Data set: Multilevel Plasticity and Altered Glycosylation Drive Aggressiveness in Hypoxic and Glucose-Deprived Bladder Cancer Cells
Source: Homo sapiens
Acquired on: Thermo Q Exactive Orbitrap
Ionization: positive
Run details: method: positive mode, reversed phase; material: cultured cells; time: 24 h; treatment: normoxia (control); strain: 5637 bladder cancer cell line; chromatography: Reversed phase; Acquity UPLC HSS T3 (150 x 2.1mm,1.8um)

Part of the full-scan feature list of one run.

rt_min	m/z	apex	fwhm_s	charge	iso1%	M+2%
15.73	127.9825	8.3e4	14	-	-	-
15.73	260.9748	7.6e4	9	-	-	-
15.73	110.0165	7.2e4	10	-	-	-
15.75	328.9149	3.5e5	22	-	-	-
15.75	144.0367	3.1e5	21	-	-	-
15.75	218.9515	3.0e5	14	-	-	-
15.75	307.9222	2.9e5	12	-	-	-
15.75	172.0184	2.5e5	22	-	-	-
15.75	113.1076	2.5e5	7	-	-	-
15.75	170.9851	1.9e5	32	-	-	-
15.75	154.9383	1.7e5	29	-	-	-
15.75	174.9782	1.4e5	15	-	-	-
15.75	347.8677	1.4e5	14	-	-	-
15.75	102.0073	1.3e5	25	-	-	-
15.75	120.0278	1.0e5	7	-	-	-
15.75	162.0340	9.9e4	24	-	-	-
15.75	240.0477	9.0e4	6	-	-	-
15.75	137.0001	8.4e4	17	-	-	-
15.77	190.9442	3.1e5	20	-	-	-
15.77	297.9254	2.6e5	15	-	-	-
15.77	186.4861	1.6e5	9	-	-	-
15.77	129.0241	1.4e5	16	-	-	-
15.77	158.0392	1.4e5	27	-	-	-
15.77	255.0440	1.3e5	18	-	-	-
15.77	120.0160	1.1e5	10	-	-	-
15.77	136.0286	1.1e5	22	-	-	-
15.79	180.0269	2.6e5	19	-	-	-
15.79	221.0168	2.5e5	19	-	-	-
15.79	204.0446	1.9e5	40	-	-	-
15.79	143.0474	1.8e5	15	-	-	-
15.79	202.1018	1.8e5	26	-	-	-
15.79	237.0272	1.6e5	32	-	-	-
15.79	181.9775	1.2e5	20	-	-	-
15.79	285.8939	1.1e5	27	-	-	-
15.79	132.0036	1.0e5	14	-	-	-
15.79	174.0705	9.5e4	17	-	-	-
15.79	131.0115	9.0e4	30	-	-	-
15.79	193.0875	8.1e4	15	-	-	-
15.79	175.0657	7.6e4	10	-	-	-
15.81	171.0345	3.5e5	19	-	-	-
